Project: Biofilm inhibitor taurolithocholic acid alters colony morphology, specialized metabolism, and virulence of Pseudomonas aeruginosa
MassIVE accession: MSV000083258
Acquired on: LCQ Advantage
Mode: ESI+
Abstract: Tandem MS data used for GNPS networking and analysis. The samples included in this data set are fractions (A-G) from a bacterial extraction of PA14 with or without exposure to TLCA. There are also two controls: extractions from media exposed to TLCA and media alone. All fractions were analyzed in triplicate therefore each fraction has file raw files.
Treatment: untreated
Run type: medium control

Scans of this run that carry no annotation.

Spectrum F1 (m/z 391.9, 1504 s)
148.9 [100]
166.7 [38]
180.3 [5]
260.0 [13]
260.6 [22]
278.7 [86]

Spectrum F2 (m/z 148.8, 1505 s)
116.6 [100]
129.8 [4]
134.4 [26]
148.8 [77]

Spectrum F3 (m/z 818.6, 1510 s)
381.1 [19]
412.6 [11]
476.8 [28]
561.6 [24]
622.7 [96]
623.6 [43]
635.4 [23]
668.2 [26]
685.1 [25]
693.2 [11]
707.1 [6]
712.1 [90]
720.6 [11]
729.3 [49]
751.5 [30]
790.7 [29]
793.0 [5]
801.1 [46]
808.6 [100]
818.8 [22]

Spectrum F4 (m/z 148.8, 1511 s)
116.6 [100]
129.7 [4]
133.7 [8]
134.4 [29]
148.9 [51]

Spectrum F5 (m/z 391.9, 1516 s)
112.7 [4]
148.9 [95]
162.7 [4]
166.1 [6]
166.7 [50]
260.3 [30]
278.6 [100]

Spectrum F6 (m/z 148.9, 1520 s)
72.7 [6]
115.7 [16]
116.6 [100]
120.7 [14]
129.7 [18]
134.2 [32]
146.3 [5]
148.8 [99]

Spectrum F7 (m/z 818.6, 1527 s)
459.1 [58]
486.0 [90]
623.6 [12]
637.4 [71]
722.8 [100]
732.4 [24]
755.4 [70]
799.7 [31]
800.3 [26]

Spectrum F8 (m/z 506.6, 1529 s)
170.7 [23]
240.7 [48]
270.4 [18]
295.3 [15]
350.0 [14]
352.6 [24]
375.2 [18]
376.5 [46]
378.6 [23]
382.2 [19]
384.1 [20]
390.2 [33]
394.3 [28]
401.7 [22]
417.4 [32]
420.0 [19]
426.0 [14]
439.6 [26]
461.0 [15]
475.2 [17]
487.7 [23]
491.2 [100]

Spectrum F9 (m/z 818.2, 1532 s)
360.5 [22]
481.6 [46]
502.9 [9]
514.0 [10]
558.5 [9]
622.7 [100]
639.1 [6]
647.9 [30]
672.2 [13]
699.2 [36]
704.5 [44]
742.6 [14]
780.4 [7]
790.6 [12]
798.6 [7]
818.0 [48]

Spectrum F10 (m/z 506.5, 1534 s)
278.8 [22]
280.3 [14]
295.0 [8]
310.4 [15]
317.6 [75]
332.7 [12]
342.1 [21]
351.1 [19]
358.7 [11]
363.0 [24]
376.5 [17]
390.6 [35]
393.6 [100]
404.5 [21]
434.6 [34]
441.2 [45]
458.0 [26]
471.0 [31]
489.5 [34]
492.8 [16]
499.1 [28]
506.1 [36]

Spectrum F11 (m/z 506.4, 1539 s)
222.8 [17]
241.3 [12]
302.6 [36]
311.0 [15]
326.7 [13]
335.6 [25]
359.7 [31]
361.3 [46]
362.8 [26]
380.0 [37]
386.7 [19]
390.6 [50]
391.3 [22]
393.5 [34]
394.6 [100]
410.3 [14]
411.1 [28]
415.7 [44]
426.2 [60]
452.7 [21]
488.2 [36]
492.0 [19]

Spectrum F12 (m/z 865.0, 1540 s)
316.8 [12]
334.4 [21]
348.7 [5]
352.3 [11]
366.2 [6]
380.4 [14]
394.1 [9]
474.9 [100]
487.2 [5]
488.9 [12]
490.0 [7]
490.9 [8]
491.7 [34]
492.5 [16]
503.6 [8]
504.5 [5]
505.6 [34]
506.4 [99]
707.2 [9]
865.0 [47]

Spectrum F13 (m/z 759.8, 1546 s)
268.7 [22]
280.6 [44]
297.4 [20]
298.4 [72]
299.5 [30]
311.8 [19]
312.8 [100]
354.8 [22]
358.4 [26]
360.3 [26]
416.8 [23]
428.7 [55]
429.9 [28]
430.7 [34]
444.9 [26]
455.8 [45]
502.7 [57]
503.8 [30]
580.1 [20]
631.1 [22]
659.5 [20]
683.8 [22]

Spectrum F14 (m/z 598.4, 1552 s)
186.8 [7]
298.4 [6]
299.2 [8]
305.9 [24]
306.7 [5]
354.5 [14]
355.3 [7]
361.5 [8]
362.2 [30]
410.3 [5]
417.4 [16]
418.1 [38]
418.8 [5]
467.7 [6]
484.9 [7]
485.6 [27]
498.2 [8]
541.6 [100]
542.5 [12]
580.0 [10]
581.0 [6]
598.2 [5]

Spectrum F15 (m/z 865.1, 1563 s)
316.6 [9]
334.4 [17]
348.5 [4]
351.8 [6]
352.6 [6]
366.0 [9]
366.7 [6]
379.6 [13]
393.6 [5]
394.4 [9]
474.9 [86]
487.6 [6]
488.7 [6]
490.3 [15]
491.8 [33]
492.5 [13]
506.2 [100]
506.8 [6]
707.1 [6]
824.5 [6]
855.1 [5]
865.1 [89]

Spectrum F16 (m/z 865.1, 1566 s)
290.7 [4]
316.7 [8]
334.5 [16]
348.8 [7]
352.3 [12]
362.7 [11]
366.4 [7]
380.0 [7]
474.9 [100]
484.4 [6]
490.3 [6]
491.9 [41]
504.5 [13]
505.4 [17]
506.3 [85]
527.2 [5]
768.3 [5]
865.0 [41]

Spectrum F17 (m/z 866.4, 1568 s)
316.7 [4]
334.4 [7]
352.6 [7]
362.9 [3]
380.2 [3]
475.0 [65]
476.0 [19]
478.3 [3]
487.6 [4]
489.0 [6]
489.9 [6]
491.0 [7]
492.1 [32]
493.3 [20]
505.2 [9]
506.3 [62]
507.0 [15]
507.6 [16]
655.6 [3]
708.2 [3]
863.9 [5]
866.1 [100]

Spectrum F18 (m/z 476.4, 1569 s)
317.6 [20]
334.5 [55]
335.6 [54]
336.6 [33]
349.4 [58]
350.8 [26]
352.4 [100]
353.5 [85]
362.7 [23]
363.7 [69]
365.7 [33]
366.6 [30]
367.5 [33]
368.7 [16]
379.1 [29]
380.3 [82]
381.3 [94]
382.5 [29]
394.5 [47]
395.4 [90]
396.4 [21]
426.0 [26]

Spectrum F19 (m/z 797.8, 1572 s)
406.6 [24]
539.4 [25]
616.6 [23]
740.8 [100]
753.2 [76]
759.3 [34]
762.4 [27]
766.6 [9]

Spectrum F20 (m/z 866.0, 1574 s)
334.5 [17]
348.5 [5]
352.3 [8]
380.2 [7]
474.8 [65]
475.9 [14]
488.9 [7]
490.5 [9]
491.2 [7]
492.0 [30]
492.6 [19]
493.5 [7]
504.7 [8]
505.4 [8]
506.3 [100]
507.4 [18]
864.3 [6]
866.1 [22]

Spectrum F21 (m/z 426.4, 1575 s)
252.9 [49]
256.2 [9]
268.8 [70]
294.1 [100]
300.7 [42]
313.7 [92]
324.4 [77]
332.4 [51]
346.3 [80]
409.0 [37]
412.6 [33]

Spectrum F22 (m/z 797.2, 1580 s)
407.0 [53]
410.1 [4]
552.2 [18]
617.7 [7]
708.2 [16]
723.9 [25]
753.8 [28]
761.0 [37]
797.1 [100]

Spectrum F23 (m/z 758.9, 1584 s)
264.8 [16]
266.8 [9]
280.8 [23]
282.6 [15]
283.5 [8]
284.5 [32]
295.2 [7]
297.2 [9]
298.4 [56]
312.3 [28]
358.1 [18]
368.7 [11]
414.8 [14]
428.9 [27]
430.0 [34]
445.8 [14]
460.0 [11]
502.7 [100]
503.6 [30]
534.4 [15]
560.1 [43]
698.4 [9]

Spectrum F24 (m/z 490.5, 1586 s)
213.0 [10]
248.8 [10]
262.4 [7]
266.7 [89]
288.5 [7]
350.1 [8]
361.5 [10]
364.1 [6]
378.0 [31]
378.7 [100]
384.7 [9]
389.1 [6]
390.8 [16]
395.2 [9]
408.7 [11]
410.3 [35]
418.7 [19]
426.4 [11]
433.2 [9]
444.9 [9]
472.9 [13]
476.5 [11]

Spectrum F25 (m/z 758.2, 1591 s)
240.8 [36]
264.6 [9]
266.7 [28]
280.9 [14]
282.0 [15]
282.6 [7]
298.4 [100]
312.5 [25]
355.5 [25]
356.2 [10]
358.4 [54]
372.7 [17]
414.6 [11]
428.7 [68]
499.6 [36]
502.2 [23]
502.9 [59]
644.7 [13]
649.5 [23]
678.7 [16]
743.6 [23]
758.2 [55]

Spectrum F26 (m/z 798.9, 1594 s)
461.1 [43]
523.0 [16]
557.8 [41]
595.8 [100]
627.3 [16]
628.9 [18]
641.0 [22]
686.0 [31]
732.2 [35]
735.3 [16]
766.1 [79]
782.9 [6]
799.0 [43]

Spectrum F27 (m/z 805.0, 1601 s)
412.9 [100]
414.0 [66]
608.4 [13]
623.4 [4]

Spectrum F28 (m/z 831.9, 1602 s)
264.8 [14]
266.9 [33]
268.9 [38]
281.1 [8]
284.6 [33]
295.8 [19]
298.5 [62]
302.8 [16]
311.4 [17]
312.5 [7]
344.4 [10]
354.7 [100]
372.2 [20]
374.2 [14]
386.5 [62]
400.8 [8]
428.8 [16]
503.0 [32]
576.3 [18]
641.5 [18]
794.0 [16]
832.1 [37]

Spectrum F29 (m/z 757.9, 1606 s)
264.7 [23]
266.7 [17]
280.7 [18]
282.6 [23]
298.4 [100]
311.6 [25]
312.6 [79]
343.6 [46]
344.7 [11]
355.4 [29]
358.0 [16]
414.6 [14]
446.4 [41]
460.2 [35]
502.6 [69]
534.0 [89]
561.0 [60]
562.4 [15]
711.3 [7]
718.3 [78]

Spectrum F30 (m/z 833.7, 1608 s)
249.0 [6]
266.8 [8]
268.8 [11]
280.7 [8]
283.0 [16]
283.8 [5]
284.6 [8]
285.6 [8]
297.9 [11]
298.6 [33]
299.5 [18]
312.3 [8]
354.7 [100]
355.8 [55]
358.3 [8]
372.3 [7]
386.0 [26]
386.9 [14]
428.7 [12]
429.6 [14]
502.6 [18]
503.8 [14]

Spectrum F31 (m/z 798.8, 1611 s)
347.9 [12]
439.4 [23]
440.4 [18]
617.3 [29]
641.1 [69]
646.6 [33]
661.1 [43]
702.9 [36]
713.7 [15]
718.8 [17]
755.9 [15]
798.4 [100]

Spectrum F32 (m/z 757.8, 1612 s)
266.6 [11]
280.7 [9]
282.4 [6]
298.4 [100]
312.3 [26]
340.7 [6]
341.8 [10]
342.4 [9]
344.5 [15]
358.4 [23]
372.4 [11]
415.0 [8]
428.7 [22]
502.7 [33]
520.5 [13]
562.3 [6]
590.1 [19]
641.9 [7]
645.0 [21]
726.2 [7]
728.0 [15]
746.2 [13]

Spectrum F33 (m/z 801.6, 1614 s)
483.8 [18]
488.8 [80]
605.7 [100]
731.3 [30]
800.0 [11]
801.5 [50]

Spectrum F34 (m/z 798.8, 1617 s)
368.2 [29]
409.1 [24]
547.1 [34]
651.2 [32]
672.5 [100]
683.2 [12]
718.1 [88]
731.7 [82]
780.4 [83]

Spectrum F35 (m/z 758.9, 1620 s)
252.4 [16]
266.5 [31]
280.9 [21]
281.8 [11]
298.5 [96]
299.6 [17]
311.0 [9]
312.6 [29]
344.4 [10]
354.7 [24]
358.4 [38]
372.5 [14]
386.8 [9]
390.2 [18]
414.6 [18]
428.6 [58]
502.6 [100]
562.0 [9]
577.0 [11]
685.2 [9]
735.7 [19]
742.1 [12]

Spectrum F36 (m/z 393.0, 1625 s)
148.9 [100]
149.9 [50]
151.0 [13]
163.9 [5]
166.6 [28]
167.7 [28]
168.8 [11]
259.3 [8]
260.3 [28]
261.3 [39]
262.5 [13]
278.7 [42]
279.7 [100]
280.7 [23]

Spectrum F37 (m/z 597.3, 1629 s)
186.4 [11]
249.6 [18]
298.3 [21]
305.7 [31]
354.6 [30]
361.6 [43]
386.4 [24]
390.8 [13]
410.2 [13]
417.5 [75]
466.5 [31]
467.1 [10]
467.7 [10]
480.7 [18]
483.6 [9]
484.7 [33]
498.0 [33]
541.2 [100]
578.1 [10]
578.9 [60]
579.9 [28]
597.0 [9]

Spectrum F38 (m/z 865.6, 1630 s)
316.8 [5]
334.4 [7]
352.3 [6]
380.6 [5]
474.9 [80]
491.8 [31]
492.6 [12]
504.7 [4]
505.4 [6]
506.3 [100]
507.6 [4]

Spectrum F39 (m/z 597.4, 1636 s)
186.3 [15]
249.6 [36]
298.3 [28]
305.7 [55]
354.6 [28]
361.5 [64]
362.2 [15]
386.2 [15]
410.3 [15]
417.0 [14]
417.8 [96]
440.4 [12]
466.7 [28]
467.8 [11]
480.7 [27]
481.8 [12]
485.1 [58]
498.3 [42]
499.3 [12]
541.2 [100]
578.9 [61]
579.9 [16]

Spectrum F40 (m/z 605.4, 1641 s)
369.5 [10]
409.9 [6]
418.6 [8]
425.6 [38]
426.3 [5]
436.9 [8]
482.7 [5]
493.1 [78]
549.2 [100]
594.9 [48]
595.9 [7]
605.1 [10]

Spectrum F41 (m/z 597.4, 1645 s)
186.3 [10]
242.5 [21]
249.6 [28]
298.6 [44]
305.8 [44]
354.4 [32]
355.0 [15]
361.6 [81]
362.2 [11]
372.4 [12]
409.4 [10]
410.6 [26]
417.5 [58]
466.9 [32]
467.9 [13]
484.2 [13]
485.0 [43]
498.4 [23]
541.2 [100]
578.9 [81]
579.9 [15]
594.4 [12]

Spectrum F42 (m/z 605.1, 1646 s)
300.9 [5]
369.1 [8]
409.9 [8]
418.5 [6]
425.5 [27]
436.9 [8]
482.7 [6]
492.9 [67]
549.0 [100]
594.9 [50]
605.2 [5]

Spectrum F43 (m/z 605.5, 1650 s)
369.6 [11]
409.9 [5]
425.6 [32]
493.1 [57]
549.2 [100]
594.9 [33]
605.1 [17]

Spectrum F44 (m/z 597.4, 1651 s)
242.5 [41]
298.5 [23]
305.7 [42]
354.6 [56]
361.6 [85]
362.2 [17]
386.4 [13]
402.4 [13]
409.3 [10]
410.6 [23]
417.6 [55]
466.8 [40]
480.8 [11]
483.5 [12]
484.9 [50]
485.5 [20]
497.9 [16]
498.6 [43]
541.3 [100]
579.0 [89]
580.0 [23]
595.0 [11]

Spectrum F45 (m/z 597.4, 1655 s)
186.3 [8]
242.5 [16]
249.5 [19]
298.3 [19]
299.1 [6]
305.6 [28]
354.6 [22]
361.7 [51]
410.6 [13]
417.6 [58]
418.2 [15]
448.7 [9]
466.9 [28]
483.8 [16]
484.7 [37]
485.4 [18]
498.3 [26]
499.5 [6]
541.2 [100]
578.9 [41]
579.9 [15]
594.7 [7]

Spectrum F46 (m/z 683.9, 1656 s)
284.5 [6]
354.7 [15]
358.4 [42]
372.5 [12]
428.7 [100]
460.5 [5]

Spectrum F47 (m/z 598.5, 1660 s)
298.7 [13]
306.1 [10]
353.3 [6]
354.5 [18]
355.3 [12]
361.9 [45]
362.7 [5]
410.5 [9]
411.2 [7]
417.6 [19]
418.3 [36]
466.6 [5]
467.6 [6]
484.8 [7]
485.6 [37]
498.4 [6]
499.4 [10]
541.5 [100]
542.1 [41]
578.8 [13]
580.0 [12]
580.9 [11]

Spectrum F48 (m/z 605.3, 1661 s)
369.6 [5]
409.8 [5]
425.5 [19]
437.0 [5]
493.0 [47]
549.1 [100]
594.9 [24]
605.1 [5]

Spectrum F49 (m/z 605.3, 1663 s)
369.3 [6]
425.6 [24]
440.3 [8]
482.7 [6]
493.0 [60]
493.6 [5]
549.1 [100]
594.9 [35]

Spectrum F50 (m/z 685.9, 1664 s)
354.7 [9]
355.7 [7]
357.0 [5]
358.4 [26]
359.5 [21]
360.5 [7]
372.7 [10]
428.8 [84]
429.7 [100]
430.8 [20]
460.3 [6]
461.4 [4]

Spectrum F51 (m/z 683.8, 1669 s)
258.6 [6]
266.8 [5]
284.4 [9]
324.9 [5]
334.1 [4]
354.7 [7]
358.4 [29]
372.1 [8]
386.5 [6]
428.7 [100]
460.1 [5]
488.1 [8]
628.3 [5]
650.6 [4]
684.0 [5]

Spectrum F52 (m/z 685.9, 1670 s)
354.7 [10]
355.9 [7]
357.0 [4]
357.9 [4]
358.6 [24]
359.5 [13]
360.4 [8]
372.2 [8]
428.7 [67]
429.8 [100]
430.7 [29]
460.9 [8]

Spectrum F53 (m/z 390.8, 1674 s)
148.8 [100]
166.6 [52]
180.6 [7]
259.6 [4]
260.4 [15]
277.8 [8]
278.6 [76]

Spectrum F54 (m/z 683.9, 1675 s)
340.8 [6]
354.8 [11]
358.3 [49]
372.5 [8]
428.7 [100]
460.3 [7]

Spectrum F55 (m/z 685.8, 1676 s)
299.6 [5]
354.7 [7]
355.8 [8]
358.5 [26]
359.6 [17]
386.3 [4]
428.7 [63]
429.7 [100]
430.8 [13]
460.3 [5]
461.5 [5]

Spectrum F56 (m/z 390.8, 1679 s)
148.9 [100]
163.0 [4]
166.6 [48]
180.8 [5]
259.6 [5]
260.4 [23]
278.6 [72]

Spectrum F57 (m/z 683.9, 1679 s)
284.5 [5]
354.8 [5]
358.3 [42]
372.5 [14]
428.7 [100]
459.9 [4]
460.6 [7]

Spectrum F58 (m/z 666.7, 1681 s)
289.8 [37]
354.7 [23]
366.6 [100]
367.8 [15]
396.7 [25]
471.0 [99]
474.9 [18]
505.7 [24]
506.5 [30]
517.3 [7]
537.2 [15]
590.5 [5]
620.6 [14]
667.0 [65]

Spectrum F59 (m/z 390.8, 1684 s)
148.9 [100]
166.6 [62]
260.4 [19]
278.6 [69]

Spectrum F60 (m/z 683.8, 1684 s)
228.5 [6]
268.8 [7]
354.8 [5]
357.7 [10]
358.4 [37]
372.3 [4]
426.5 [6]
428.7 [100]
585.7 [7]

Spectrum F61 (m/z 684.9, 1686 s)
354.8 [12]
358.5 [21]
428.7 [100]
429.7 [8]
460.3 [5]

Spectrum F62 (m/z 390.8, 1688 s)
112.6 [5]
148.9 [100]
166.6 [53]
180.5 [5]
259.7 [5]
260.5 [14]
278.6 [73]

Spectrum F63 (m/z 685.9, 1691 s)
354.9 [7]
355.8 [10]
358.4 [18]
359.5 [16]
360.5 [5]
373.6 [7]
428.7 [67]
429.8 [100]
430.8 [17]
460.5 [8]
461.5 [7]
